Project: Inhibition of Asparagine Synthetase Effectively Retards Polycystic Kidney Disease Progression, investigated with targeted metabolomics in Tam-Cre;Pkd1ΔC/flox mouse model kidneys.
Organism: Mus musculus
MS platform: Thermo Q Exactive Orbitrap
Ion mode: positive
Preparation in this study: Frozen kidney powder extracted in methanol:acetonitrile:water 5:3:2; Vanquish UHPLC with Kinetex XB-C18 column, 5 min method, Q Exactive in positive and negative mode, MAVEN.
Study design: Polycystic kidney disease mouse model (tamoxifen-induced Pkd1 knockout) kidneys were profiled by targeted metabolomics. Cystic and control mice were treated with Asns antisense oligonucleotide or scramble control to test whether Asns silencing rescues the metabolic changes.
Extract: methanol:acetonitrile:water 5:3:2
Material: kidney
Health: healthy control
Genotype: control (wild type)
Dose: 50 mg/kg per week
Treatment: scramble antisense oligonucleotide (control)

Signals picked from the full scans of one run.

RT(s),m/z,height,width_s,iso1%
1,159.969,1.5e6,9,3
1,154.990,1.5e6,9,-
1,97.515,1.1e6,2,-
1,131.974,7.6e5,10,-
1,118.528,6.5e5,2,-
1,88.509,5.4e5,2,-
1,109.023,2.8e5,8,-
1,180.990,2.7e5,8,-
1,139.963,2.5e5,8,-
1,99.010,1.3e5,1,-
1,201.991,9.2e4,8,-
1,305.899,8.2e4,5,-
2,68.993,3.1e5,2,-
2,105.520,2.1e5,8,-
2,138.480,1.3e5,3,-
2,282.910,1.2e5,33,-
2,98.014,4.8e5,9,-
2,100.014,1.7e5,3,-
3,112.528,5.7e5,11,-
3,68.993,3.2e5,1,-
3,115.964,2.2e5,2,-
3,87.004,8.7e5,8,-
3,98.510,1.3e5,2,-
3,160.964,8.2e4,7,-
3,126.972,2.3e5,11,-
3,287.889,2.3e5,6,-
3,167.999,1.8e5,13,-
3,111.969,1.8e5,8,-
4,97.515,9.9e5,6,-
4,112.018,7.1e5,32,-
4,77.999,6.8e5,7,-
4,118.528,6.3e5,10,-
4,142.962,1.2e5,7,-
4,101.012,8.3e4,3,-
4,183.986,8.2e4,8,-
4,183.988,2.2e5,7,-
4,116.524,1.0e5,7,-
4,188.000,8.3e4,7,-
5,68.993,2.9e5,6,-
6,448.291,3.1e5,27,-
6,158.003,4.8e5,27,-
9,111.020,1.7e6,5,-
9,158.961,1.3e6,2,-
9,119.528,1.2e5,34,-
11,111.020,1.5e6,5,-
13,100.014,1.6e5,9,-
14,111.020,1.5e6,4,-
14,119.086,6.3e5,32,-
16,110.020,1.6e6,4,-
16,100.014,1.4e5,19,-
17,74.096,7.1e5,27,-
19,99.014,4.3e5,2,-
19,111.020,1.3e6,17,-
20,158.961,2.0e6,12,-
22,182.985,1.3e6,12,-
25,110.020,1.5e6,2,-
27,99.014,4.1e5,2,-
29,110.020,1.5e6,5,-
29,99.014,4.5e5,3,-
29,236.939,1.4e5,23,-
30,90.526,1.1e6,14,-
31,186.993,9.3e4,23,-
31,114.972,1.8e5,25,-
32,204.967,1.1e5,21,-
32,303.884,1.5e5,21,-
33,186.956,8.3e5,24,-
33,130.967,2.5e5,25,-
33,110.522,1.4e5,5,-
33,176.972,5.7e5,25,-
33,99.014,4.1e5,2,-
33,148.977,2.6e5,26,-
33,99.512,1.9e6,3,-
33,275.889,8.4e4,19,-
33,113.964,9.7e5,3,-
33,156.966,1.6e5,26,-
33,149.956,1.5e5,23,-
34,94.045,1.1e6,1,-
34,73.532,8.6e5,1,-
34,95.044,1.8e6,1,-
34,123.040,1.7e6,1,-
34,184.986,4.9e5,11,-
34,102.115,1.1e5,2,-
34,233.618,1.5e5,2,-
34,227.944,1.2e5,2,-
34,170.445,9.7e4,2,-
34,204.226,9.7e4,3,-
34,85.089,9.0e4,2,-
35,112.006,6.8e5,1,-
35,71.529,5.7e5,1,-
35,207.111,5.2e5,3,18
35,255.939,3.7e5,2,-
35,250.961,2.4e5,2,-
35,97.053,2.3e5,1,-
35,284.021,1.9e5,2,-
35,97.055,1.7e5,2,-
35,154.036,1.5e5,2,-
35,98.035,1.3e5,2,-
35,168.444,1.1e5,2,-
35,209.624,1.0e5,2,-
35,92.044,9.9e4,2,-
35,93.602,9.5e4,3,-
35,286.026,9.3e4,2,-
35,299.964,8.8e4,2,-
35,276.948,7.7e4,2,-
35,92.040,7.6e5,2,-
35,244.947,3.8e5,2,-
35,298.187,3.0e5,4,-
35,139.527,2.4e5,2,-
35,251.160,2.0e5,2,-
35,191.116,1.9e5,2,-
35,84.034,1.7e5,1,-
35,242.629,1.6e5,2,-
35,280.119,1.4e5,2,-
35,164.067,1.3e5,2,-
35,252.163,1.2e5,2,-
35,92.541,1.1e5,2,-
35,128.418,1.1e5,2,-
35,216.632,1.0e5,2,-
35,195.025,9.9e4,2,-
35,150.099,9.5e4,3,-
35,245.995,8.4e4,2,-
35,296.966,8.2e4,2,-
35,129.018,8.0e4,2,-
35,100.025,1.4e6,2,11
35,74.033,9.3e5,2,-
35,71.530,8.5e5,2,-
35,82.014,7.8e5,2,-
35,72.028,7.1e5,2,-
35,97.552,4.2e5,2,-
35,103.552,4.0e5,2,-
35,85.045,2.9e5,2,-
35,218.984,2.3e5,2,-
35,118.035,1.9e5,2,-
35,261.005,1.8e5,2,-
35,91.545,1.6e5,1,-
35,109.561,1.6e5,2,-
35,103.548,1.5e5,2,-
35,129.139,1.3e5,2,-
35,80.034,1.2e5,2,-
35,84.012,1.1e5,2,-
35,103.561,1.1e5,2,-
35,235.621,1.1e5,1,-
35,107.040,1.0e5,2,-
35,166.114,9.8e4,2,-
35,200.103,9.8e4,2,-
35,286.958,9.3e4,2,-
35,140.526,8.5e4,2,-
35,80.532,8.5e4,2,-
35,99.044,7.9e4,2,-
35,228.614,7.6e4,2,-
36,146.165,1.2e6,2,11
36,89.545,1.1e6,2,-
36,223.989,1.1e6,2,24
36,79.018,8.4e5,1,-
36,84.038,7.5e5,2,-
36,149.597,7.3e5,2,-
36,141.051,7.0e5,2,15
36,146.030,6.9e5,2,17
36,111.010,6.4e5,2,-
36,215.103,5.2e5,2,-
36,130.086,5.1e5,1,-
36,242.648,3.6e5,2,-
36,103.053,3.6e5,2,-
36,170.041,3.6e5,2,-
36,103.055,3.6e5,2,-
36,97.053,3.0e5,2,-
36,82.040,2.6e5,2,-
36,242.623,2.2e5,2,-
36,156.593,2.2e5,2,-
36,103.543,2.1e5,2,-
36,408.689,1.8e5,2,38
36,126.595,1.6e5,2,-
36,142.035,1.6e5,2,-
36,142.590,1.6e5,3,-
36,273.949,1.1e5,2,-
36,270.031,1.1e5,2,-
36,112.112,9.9e4,2,-
36,266.658,9.8e4,2,-
36,138.108,9.7e4,1,-
36,92.043,9.7e4,2,-
36,258.145,9.2e4,1,-
36,173.626,8.9e4,1,-
36,86.993,8.8e4,1,-
36,178.108,8.6e4,2,-
36,90.047,8.5e4,2,-
36,93.039,8.5e4,2,-
36,309.974,8.4e4,2,-
36,219.984,8.3e4,2,-
36,140.056,7.6e4,2,-
36,81.521,1.8e6,1,-
36,94.547,1.8e6,1,-
36,126.103,1.5e6,2,8
36,91.543,1.2e6,2,-
36,169.046,1.0e6,2,9
36,102.034,9.9e5,2,-
36,91.045,6.7e5,2,-
36,70.013,6.3e5,2,-
36,139.098,5.4e5,3,-
36,168.051,5.1e5,2,15
36,124.041,4.9e5,2,-
36,325.089,4.2e5,1,30
36,112.087,3.6e5,2,-
36,192.124,3.5e5,2,-
36,129.576,3.4e5,1,-
36,227.114,3.2e5,1,-
36,204.585,2.8e5,1,-
36,163.084,2.7e5,1,-
36,229.155,2.5e5,2,-
36,95.546,2.5e5,2,-
36,314.104,2.3e5,1,-
36,110.542,2.1e5,2,-
36,75.032,2.1e5,2,-
36,198.087,2.0e5,1,-
36,204.134,2.0e5,2,-
36,218.150,2.0e5,1,-
36,213.098,1.8e5,1,-
36,232.140,1.8e5,1,-
36,163.108,1.7e5,1,-
36,248.160,1.5e5,1,-
36,109.579,1.5e5,1,-
36,188.613,1.5e5,1,-
36,122.587,1.5e5,2,-
36,90.045,1.5e5,2,-
36,116.574,1.4e5,1,-
36,276.155,1.4e5,2,-
36,103.050,1.4e5,3,-
36,165.051,1.3e5,2,-
36,234.145,1.2e5,1,-
36,88.023,1.2e5,1,-
36,92.522,1.0e5,1,-
36,99.034,8.8e4,2,-
36,114.559,8.6e4,2,-
36,124.584,7.9e4,1,-
36,121.069,1.6e6,2,-
36,125.986,1.5e6,1,-
36,298.097,8.6e5,1,-
36,123.594,8.6e5,3,-
36,133.097,7.6e5,1,-
36,203.223,7.6e5,4,-
36,212.103,6.7e5,2,-
36,167.013,6.5e5,1,-
36,84.081,6.3e5,2,-
36,114.061,6.1e5,2,-
36,99.531,5.7e5,1,-
36,146.081,5.2e5,1,-
36,241.130,5.0e5,2,-
36,202.629,4.2e5,2,-
36,143.997,4.0e5,2,-
36,116.071,3.4e5,1,-
36,161.128,2.8e5,3,-
36,239.967,2.7e5,1,-
36,325.161,2.5e5,1,-
36,399.145,2.5e5,1,-
36,91.028,2.5e5,2,-
36,72.081,2.1e5,2,-
36,89.108,2.1e5,1,-
36,121.570,1.9e5,1,-
36,257.977,1.8e5,1,-
36,104.542,1.7e5,2,-
36,200.076,1.7e5,1,-
36,84.960,1.5e5,1,-
36,115.087,1.4e5,1,-
36,149.953,1.3e5,1,-
36,129.102,1.2e5,2,-
36,257.124,1.2e5,1,-
36,304.162,1.1e5,1,-
36,143.579,1.1e5,1,-
36,82.022,1.0e5,1,-
36,202.228,8.8e4,2,-
36,215.088,4.9e5,1,-
36,124.096,1.3e5,2,-
37,204.957,9.6e5,1,-
37,220.934,2.2e5,1,-
37,331.148,1.9e5,2,-
37,237.070,1.9e5,1,-
37,273.944,1.1e5,3,-
37,111.039,9.2e4,2,-
37,355.155,1.4e6,2,15
37,170.092,1.2e6,3,8
37,272.944,1.1e6,1,-
37,191.077,9.7e5,2,-
37,288.918,9.1e5,1,-
37,169.095,7.9e5,2,-
37,340.932,5.4e5,1,-
37,356.905,5.3e5,1,-
37,424.893,4.8e5,1,-
37,408.919,4.6e5,1,-
37,492.881,3.4e5,1,-
37,560.868,3.3e5,1,-
37,440.867,3.2e5,1,-
37,508.855,2.6e5,1,-
37,304.892,2.6e5,1,-
37,476.907,2.6e5,1,-
37,576.843,2.5e5,1,-
37,628.856,2.3e5,1,-
37,644.830,2.3e5,1,-
37,290.916,2.1e5,1,-
37,372.880,2.1e5,1,-
37,456.842,1.7e5,1,-
37,712.817,1.6e5,1,-
37,780.805,1.2e5,1,-
37,210.158,1.1e5,2,-
37,353.129,9.6e4,1,-
37,207.051,7.7e5,2,-
37,178.059,7.6e5,2,-
37,200.041,4.7e5,2,-
37,343.025,3.9e5,1,-
37,246.181,3.3e5,3,-
37,336.016,1.6e5,1,-
37,133.561,1.6e5,3,-
37,658.837,1.5e5,1,-
37,365.193,1.4e5,2,-
37,487.964,1.2e5,1,-
37,660.805,1.2e5,1,-
37,268.028,1.2e5,2,-
37,419.977,1.0e5,1,-
37,592.817,9.8e4,1,-
37,138.600,9.7e4,2,-
37,193.131,7.8e4,2,-
37,362.926,1.6e6,2,7
37,425.215,1.3e6,3,23
37,430.914,1.3e6,2,7
37,294.939,1.0e6,2,-
37,205.155,7.4e5,2,-
37,718.838,6.2e5,2,-
37,566.889,5.8e5,2,-
37,216.015,4.8e5,2,-
37,219.083,4.1e5,2,-
37,786.825,4.0e5,2,-
37,700.818,2.8e5,1,-
37,702.864,2.4e5,2,-
37,854.813,2.4e5,2,-
37,194.033,2.2e5,2,-
37,358.999,1.8e5,2,-
37,351.989,1.8e5,2,-
37,223.025,1.5e5,2,-
37,770.851,1.4e5,1,-
37,284.002,1.4e5,2,-
37,287.070,1.3e5,2,-
37,726.825,1.2e5,1,-
37,838.838,1.2e5,1,-
37,176.116,1.1e5,3,-
37,804.799,1.1e5,1,-
37,177.061,9.6e4,2,-
37,179.090,9.1e4,2,-
37,135.003,8.9e4,2,-
37,912.767,8.9e4,1,-
37,122.058,7.9e4,2,-
38,682.798,1.9e6,2,18
38,514.875,1.8e6,2,9
38,666.824,1.8e6,2,10
38,750.785,1.6e6,2,24
38,281.107,1.5e6,2,12
38,582.863,1.4e6,2,8
38,766.760,1.3e6,1,24
38,734.812,1.2e6,2,16
38,818.773,1.2e6,1,19
38,133.060,1.1e6,3,-
38,834.747,1.1e6,1,30
38,650.850,1.0e6,2,-
38,498.901,8.6e5,2,-
38,802.799,7.3e5,1,-
38,886.761,7.1e5,1,18
38,850.721,6.2e5,1,-
38,902.735,6.2e5,1,-
38,197.101,5.8e5,2,-
38,870.787,5.2e5,1,-
38,122.071,4.8e5,2,-
38,235.057,4.7e5,2,-
38,266.119,4.7e5,2,-
38,724.779,4.3e5,1,57
38,716.792,4.2e5,1,59
38,634.876,4.1e5,2,-
38,792.766,4.1e5,1,61
38,708.805,3.7e5,1,-
38,648.804,3.5e5,1,40
38,740.753,3.5e5,1,-
38,309.125,3.3e5,2,-
38,742.799,3.2e5,1,-
38,144.048,3.1e5,1,-
38,784.779,3.0e5,1,67
38,674.811,3.0e5,1,-
38,954.748,2.9e5,1,-
38,826.760,2.9e5,1,59
38,970.722,2.8e5,1,-
38,776.792,2.8e5,1,-
38,842.734,2.8e5,1,73
38,910.721,2.7e5,1,-
38,860.753,2.7e5,1,-
38,904.733,2.4e5,1,-
38,869.740,2.2e5,1,-
38,938.774,2.2e5,1,-
38,176.936,2.1e5,2,-
38,311.117,2.1e5,2,-
38,267.127,2.0e5,1,-
38,810.786,2.0e5,1,-
38,816.727,1.8e5,1,-
38,371.032,1.8e5,2,-
38,768.805,1.8e5,1,-
38,844.779,1.7e5,1,-
